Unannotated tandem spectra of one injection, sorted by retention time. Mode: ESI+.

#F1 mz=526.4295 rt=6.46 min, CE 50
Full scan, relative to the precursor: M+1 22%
61.8046/799
82.9144/737
151.7513/862
184.9805/823
327.8596/999

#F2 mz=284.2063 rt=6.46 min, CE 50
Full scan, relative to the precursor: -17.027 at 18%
83.0626/852
104.9002/853
118.0111/826
119.9992/871
128.1207/850
136.8438/863
149.1626/840
188.1783/926
203.9426/999
267.3315/807

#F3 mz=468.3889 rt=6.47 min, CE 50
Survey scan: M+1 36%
89.0600/999
90.9882/475
215.9373/469
314.7386/521

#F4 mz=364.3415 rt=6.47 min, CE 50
54.4596/928
55.7883/869
69.1603/999
247.4821/972
250.7681/993

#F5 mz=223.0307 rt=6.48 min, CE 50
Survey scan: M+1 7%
104.9687/77
119.9921/202
163.0100/999
191.0047/169
223.0310/791

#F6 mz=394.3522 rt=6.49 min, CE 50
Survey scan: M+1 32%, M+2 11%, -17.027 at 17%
89.0596/999
112.0226/920
128.0807/761
358.8513/863

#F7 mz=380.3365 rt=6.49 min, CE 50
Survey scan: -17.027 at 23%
69.0377/995
78.1727/999
86.5227/948
150.0995/961
204.0534/898

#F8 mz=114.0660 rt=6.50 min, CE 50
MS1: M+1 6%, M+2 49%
44.0494/999
48.9003/133
72.0806/260
86.0713/134
114.0666/931

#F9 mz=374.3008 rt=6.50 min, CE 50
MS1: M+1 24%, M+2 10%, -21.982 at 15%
115.1355/908
115.1495/891
132.0792/868
295.3331/999

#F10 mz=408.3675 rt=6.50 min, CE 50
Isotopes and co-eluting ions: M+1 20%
50.6874/963
67.8105/999

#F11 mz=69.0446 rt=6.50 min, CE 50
43.0390/130
46.5147/101
55.0507/131
69.0448/999

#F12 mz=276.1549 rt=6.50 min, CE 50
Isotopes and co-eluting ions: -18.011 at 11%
68.8160/791
85.1698/999
101.9559/859
144.4504/878
153.2110/936
214.0078/870
226.8684/899

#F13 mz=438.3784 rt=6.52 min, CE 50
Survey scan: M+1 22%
54.6240/756
67.7566/688
74.6908/794
89.0596/999
94.5720/912
102.4572/641
119.5364/736
217.7767/864
262.9063/774
430.5468/710

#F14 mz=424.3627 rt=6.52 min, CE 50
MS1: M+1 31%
85.1178/734
89.0602/999
94.1246/773
95.0368/744
123.1309/662
148.9639/761
173.1477/678
299.0434/704

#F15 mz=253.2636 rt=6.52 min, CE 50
85.0764/412
100.9674/204
218.0557/228
241.0795/207
249.1014/225
253.2640/999

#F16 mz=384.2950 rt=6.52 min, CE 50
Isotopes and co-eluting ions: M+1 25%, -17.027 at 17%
59.0491/868
172.1917/845
265.7428/838
293.9299/999

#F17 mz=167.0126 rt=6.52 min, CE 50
41.0309/603
84.9598/999
111.8859/556

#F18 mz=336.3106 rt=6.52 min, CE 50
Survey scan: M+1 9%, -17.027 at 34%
61.5988/844
63.3738/999
75.6996/891
104.9902/877
149.9764/952
236.6634/847

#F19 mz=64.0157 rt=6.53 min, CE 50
43.7945/999

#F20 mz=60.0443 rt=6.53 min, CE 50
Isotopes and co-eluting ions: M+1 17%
42.0338/32
43.0178/341
60.0444/999

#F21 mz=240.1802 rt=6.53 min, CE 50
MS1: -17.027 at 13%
52.9615/904
89.0599/930
166.1501/951
194.0465/999

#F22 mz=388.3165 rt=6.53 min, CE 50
60.9768/695
61.0564/589
66.9768/739
89.0604/999

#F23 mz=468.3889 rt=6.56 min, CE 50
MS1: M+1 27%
51.7458/635
51.8018/587
116.1128/814
387.0262/999

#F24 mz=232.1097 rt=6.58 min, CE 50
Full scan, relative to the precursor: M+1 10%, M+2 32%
56.7422/90
62.0998/96
94.5582/96
114.8801/102
139.6057/99
147.2293/96
149.7552/99
158.4807/88
161.7653/93
232.1101/999

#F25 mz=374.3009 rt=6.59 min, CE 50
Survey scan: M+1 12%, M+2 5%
50.4168/988
53.9111/952
54.6531/999
104.5376/862
109.2313/920
113.6803/896

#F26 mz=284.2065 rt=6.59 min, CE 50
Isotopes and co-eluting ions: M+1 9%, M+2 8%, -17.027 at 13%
55.8815/810
90.4983/821
101.8586/999
110.0944/941
112.2207/914
140.4543/930
194.5693/741
280.5463/926

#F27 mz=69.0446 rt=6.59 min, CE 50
48.9904/120
69.0446/999

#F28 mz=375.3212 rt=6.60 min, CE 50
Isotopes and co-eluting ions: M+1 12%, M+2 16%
66.5336/769
93.1430/999
136.2004/858
249.4058/881
265.2686/925
305.4221/863

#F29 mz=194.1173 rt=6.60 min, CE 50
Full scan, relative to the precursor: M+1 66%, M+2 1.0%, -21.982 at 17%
45.9881/45
58.0651/288
107.0494/216
135.0440/999
194.1174/713

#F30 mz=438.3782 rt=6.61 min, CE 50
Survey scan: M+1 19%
62.9836/803
78.5840/944
89.0595/999
94.4564/840
102.4235/879
254.6828/859

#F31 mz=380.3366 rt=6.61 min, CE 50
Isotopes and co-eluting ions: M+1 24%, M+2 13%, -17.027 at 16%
51.3426/909
58.6847/839
71.7705/999
140.6991/899
154.6806/801

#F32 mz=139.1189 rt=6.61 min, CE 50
52.9976/45
67.0216/53
70.0653/110
92.1106/160
111.0919/112
121.0398/104
139.1229/999

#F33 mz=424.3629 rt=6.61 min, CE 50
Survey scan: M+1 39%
63.7557/826
66.5832/825
80.7872/899
94.3491/999
97.3714/845
256.7886/974
308.8259/897
354.0470/938

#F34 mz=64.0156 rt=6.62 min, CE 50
44.9981/935
48.3817/999

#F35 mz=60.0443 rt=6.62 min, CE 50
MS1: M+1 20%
42.0337/28
43.0178/373
60.0443/999

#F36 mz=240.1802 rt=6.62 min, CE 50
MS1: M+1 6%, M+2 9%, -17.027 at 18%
85.0955/785
223.2411/999

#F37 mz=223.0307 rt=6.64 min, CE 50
94.0041/416
94.0471/494
163.0105/807
223.0305/999

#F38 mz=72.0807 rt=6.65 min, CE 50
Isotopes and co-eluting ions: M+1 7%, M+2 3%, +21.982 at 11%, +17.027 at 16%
55.0543/324
72.0807/999

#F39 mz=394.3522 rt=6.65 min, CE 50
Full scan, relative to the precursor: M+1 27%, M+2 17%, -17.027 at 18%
75.2899/999
82.1451/787
140.3386/865
145.3391/939
158.2336/880
365.3789/921

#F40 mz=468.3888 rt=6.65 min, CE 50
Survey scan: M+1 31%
53.8290/786
57.1315/752
59.8579/831
72.8732/921
89.0597/999
96.3648/801
109.0326/932
242.9694/811

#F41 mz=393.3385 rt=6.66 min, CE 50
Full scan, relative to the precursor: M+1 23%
50.4457/671
55.6595/611
58.8019/756
66.5520/599
105.0547/663
133.0125/719
322.2502/999

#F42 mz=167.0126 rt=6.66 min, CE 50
43.9792/344
46.0404/338
84.9597/999

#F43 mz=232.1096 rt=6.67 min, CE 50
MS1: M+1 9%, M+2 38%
74.9371/98
76.9275/103
179.8915/103
232.1095/999

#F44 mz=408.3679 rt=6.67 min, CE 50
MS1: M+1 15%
89.0602/999
119.0517/827
263.1998/839
338.0856/821

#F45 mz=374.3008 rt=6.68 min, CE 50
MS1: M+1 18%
94.5344/825
95.2746/999
213.4160/974

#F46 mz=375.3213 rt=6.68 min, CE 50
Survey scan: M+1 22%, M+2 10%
56.0740/855
95.0184/834
136.9625/847
256.3086/999
323.7341/741
328.8143/859

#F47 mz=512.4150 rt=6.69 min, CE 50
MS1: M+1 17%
84.0211/977
98.0884/844
159.9559/930
328.7054/952
361.1955/999

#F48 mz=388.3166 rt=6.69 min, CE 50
59.0604/599
77.9060/759
89.0600/999
221.1798/604

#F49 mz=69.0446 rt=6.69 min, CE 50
45.9349/118
49.2587/125
52.3908/127
56.3686/130
56.3725/111
69.0445/999

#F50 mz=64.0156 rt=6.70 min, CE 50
62.8346/996
63.2914/999

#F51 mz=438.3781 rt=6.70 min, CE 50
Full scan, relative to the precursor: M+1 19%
89.0598/999
106.1046/926
145.1025/952
302.1484/920

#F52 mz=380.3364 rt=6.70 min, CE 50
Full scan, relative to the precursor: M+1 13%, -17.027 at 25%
59.6832/832
61.4049/846
68.6095/968
221.3766/907
330.3617/999
352.8814/908

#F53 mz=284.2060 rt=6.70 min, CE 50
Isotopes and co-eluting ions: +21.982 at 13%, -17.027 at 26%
79.9873/999
84.9505/887
97.8985/887
127.9832/979
237.7325/926

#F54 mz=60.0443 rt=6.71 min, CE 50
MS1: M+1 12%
42.0337/19
43.0178/365
60.0443/999

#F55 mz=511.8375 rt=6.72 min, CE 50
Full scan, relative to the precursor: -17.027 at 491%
67.9962/800
70.9949/999
177.0371/780
358.3709/739

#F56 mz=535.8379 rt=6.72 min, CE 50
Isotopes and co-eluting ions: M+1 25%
57.2550/819
71.2020/817
94.7145/952
216.5708/842
245.1743/862
389.1517/999
492.0409/894

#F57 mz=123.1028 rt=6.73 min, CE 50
59.0676/153
76.0942/999

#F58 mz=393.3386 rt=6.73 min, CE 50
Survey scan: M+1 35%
56.5308/975
80.1820/815
82.2408/999
371.3343/968

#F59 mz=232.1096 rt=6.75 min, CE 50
133.1533/377
169.0307/386
177.0892/399
224.8359/385
232.1107/999

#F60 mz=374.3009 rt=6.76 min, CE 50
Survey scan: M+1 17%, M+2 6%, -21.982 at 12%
81.1146/955
105.8899/915
264.0222/947
355.2011/999

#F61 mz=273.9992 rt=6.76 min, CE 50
52.0024/551
79.0708/494
89.0801/546
171.0396/999

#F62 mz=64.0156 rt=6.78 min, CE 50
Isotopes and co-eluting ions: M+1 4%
40.4545/778
40.8741/881
40.9910/890
41.6076/796
44.9207/795
47.0406/999
48.8198/867
54.2653/902
57.2266/820
60.8834/866

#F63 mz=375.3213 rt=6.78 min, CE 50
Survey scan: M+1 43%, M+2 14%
60.9188/889
104.0743/784
269.8261/999
272.8122/752
332.6574/874

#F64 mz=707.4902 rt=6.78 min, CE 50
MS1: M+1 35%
91.0186/352
327.0783/732
354.2547/416
383.1399/461
439.2084/476
485.1147/347
495.2664/999
517.1888/395
551.3275/834
641.1146/473

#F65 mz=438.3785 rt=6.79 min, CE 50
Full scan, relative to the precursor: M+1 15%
53.2127/833
136.7891/999
259.1163/868

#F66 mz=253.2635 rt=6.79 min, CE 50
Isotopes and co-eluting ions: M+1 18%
63.9217/198
81.8803/204
158.9418/247
186.1728/211
253.2651/999

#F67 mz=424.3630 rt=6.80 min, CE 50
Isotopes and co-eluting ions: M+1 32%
78.5560/837
84.5674/894
85.4991/859
108.2337/938
124.0179/906
179.7891/871
226.8243/999

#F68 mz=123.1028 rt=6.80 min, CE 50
59.0676/149
76.0941/999

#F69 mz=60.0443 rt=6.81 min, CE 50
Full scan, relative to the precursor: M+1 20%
42.0337/19
43.0178/373
60.0443/999

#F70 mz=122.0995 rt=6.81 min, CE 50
74.0994/148
75.0907/999
76.0942/456
122.0969/562

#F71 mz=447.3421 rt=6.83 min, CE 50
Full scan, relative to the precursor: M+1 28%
118.0866/953
153.8727/893
174.9345/990
182.9070/999

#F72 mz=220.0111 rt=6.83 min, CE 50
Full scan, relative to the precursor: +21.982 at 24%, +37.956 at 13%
94.8155/932
123.0109/999
210.1122/893

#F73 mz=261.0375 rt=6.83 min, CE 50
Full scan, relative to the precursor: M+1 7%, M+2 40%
56.3584/759
62.2944/765
139.0569/724
170.6641/844
219.4204/999
247.5157/883

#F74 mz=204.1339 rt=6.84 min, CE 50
50.0170/132
51.0791/140
85.0284/999

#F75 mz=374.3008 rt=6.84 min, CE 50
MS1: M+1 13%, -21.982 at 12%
50.2736/861
53.8132/787
79.2278/769
131.4337/997
228.5392/999
339.2361/767

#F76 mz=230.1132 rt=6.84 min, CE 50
58.0652/779
60.0809/871
70.0652/754
143.0903/999
171.0398/444
230.1126/401

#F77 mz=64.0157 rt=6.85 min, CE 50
47.2771/928
50.8932/999
55.0691/922

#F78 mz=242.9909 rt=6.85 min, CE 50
58.0651/999
79.9231/605
149.1812/591

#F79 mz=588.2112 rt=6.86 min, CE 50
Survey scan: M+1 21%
67.0243/999
75.0165/891
306.6025/991

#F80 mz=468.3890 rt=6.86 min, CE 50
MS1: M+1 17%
80.0390/941
89.0596/938
178.0655/901
267.8981/999

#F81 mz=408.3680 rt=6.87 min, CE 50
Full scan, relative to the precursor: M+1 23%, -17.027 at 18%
56.7925/846
67.6885/960
91.0027/875
93.7345/963
124.8696/965
182.1119/999
337.6362/938

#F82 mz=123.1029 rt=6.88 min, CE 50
59.0676/132
76.0942/999
123.1028/45

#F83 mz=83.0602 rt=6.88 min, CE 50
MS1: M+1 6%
42.0338/999
83.0603/201

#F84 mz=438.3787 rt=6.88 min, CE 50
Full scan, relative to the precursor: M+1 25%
61.0382/639
89.0158/798
89.0599/999
229.1124/579

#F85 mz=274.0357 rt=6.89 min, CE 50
65.7964/917
147.7468/999
234.3630/883

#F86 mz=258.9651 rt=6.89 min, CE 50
64.6329/805
75.3394/861
97.0141/766
201.2464/999

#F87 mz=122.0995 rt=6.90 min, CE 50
52.9389/82
58.0643/114
75.0908/999
76.0943/347
95.8691/75
102.0788/85
103.8679/82
122.0969/266

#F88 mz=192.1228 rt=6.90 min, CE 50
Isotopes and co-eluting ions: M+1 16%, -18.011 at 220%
85.9789/390
192.1231/999

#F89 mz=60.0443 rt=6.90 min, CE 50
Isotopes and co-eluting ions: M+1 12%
42.0338/21
43.0178/346
60.0443/999

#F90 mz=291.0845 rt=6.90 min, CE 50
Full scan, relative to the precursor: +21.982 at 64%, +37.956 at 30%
51.5329/867
60.8603/888
82.6130/953
90.6165/846
269.7602/999

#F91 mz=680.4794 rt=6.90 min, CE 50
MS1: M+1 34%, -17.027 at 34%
78.3944/974
81.5007/999
85.8419/933
154.4857/915
157.9498/955

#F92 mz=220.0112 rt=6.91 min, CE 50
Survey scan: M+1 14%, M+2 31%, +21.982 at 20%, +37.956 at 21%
52.8285/942
74.1070/886
75.9245/990
121.1721/999
175.9293/960

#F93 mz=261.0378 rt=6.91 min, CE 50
55.7435/874
62.1062/811
88.4185/929
146.1697/775
149.7364/999
199.0060/862

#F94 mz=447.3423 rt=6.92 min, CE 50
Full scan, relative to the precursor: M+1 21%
52.2575/798
67.9863/741
103.8188/758
115.2500/835
170.9097/999
259.5021/746
311.0768/750

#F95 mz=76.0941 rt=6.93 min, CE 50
44.0773/45
59.0676/855
60.0673/75
76.0941/999

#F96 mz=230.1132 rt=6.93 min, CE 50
58.0651/547
59.0731/368
60.0809/999
70.0651/948
71.0685/489
99.0181/301
142.0860/602
143.0898/758
222.9747/284
230.1135/828

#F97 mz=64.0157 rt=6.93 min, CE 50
41.6452/855
45.1533/817
46.0384/873
47.0529/999
50.1180/881
51.0771/851
52.1391/839
55.7107/930
58.6283/816
59.5528/860

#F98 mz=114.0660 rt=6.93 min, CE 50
41.9697/123
44.0494/999
72.0809/290
114.0663/952

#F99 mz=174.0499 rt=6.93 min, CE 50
58.0652/442
94.0315/69
114.0913/999

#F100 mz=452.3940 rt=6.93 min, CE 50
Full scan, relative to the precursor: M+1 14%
54.4037/825
81.1874/818
89.0602/999
118.3948/719
407.2033/805

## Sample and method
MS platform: Thermo Orbitrap Exploris 240
Run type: pooled QC
This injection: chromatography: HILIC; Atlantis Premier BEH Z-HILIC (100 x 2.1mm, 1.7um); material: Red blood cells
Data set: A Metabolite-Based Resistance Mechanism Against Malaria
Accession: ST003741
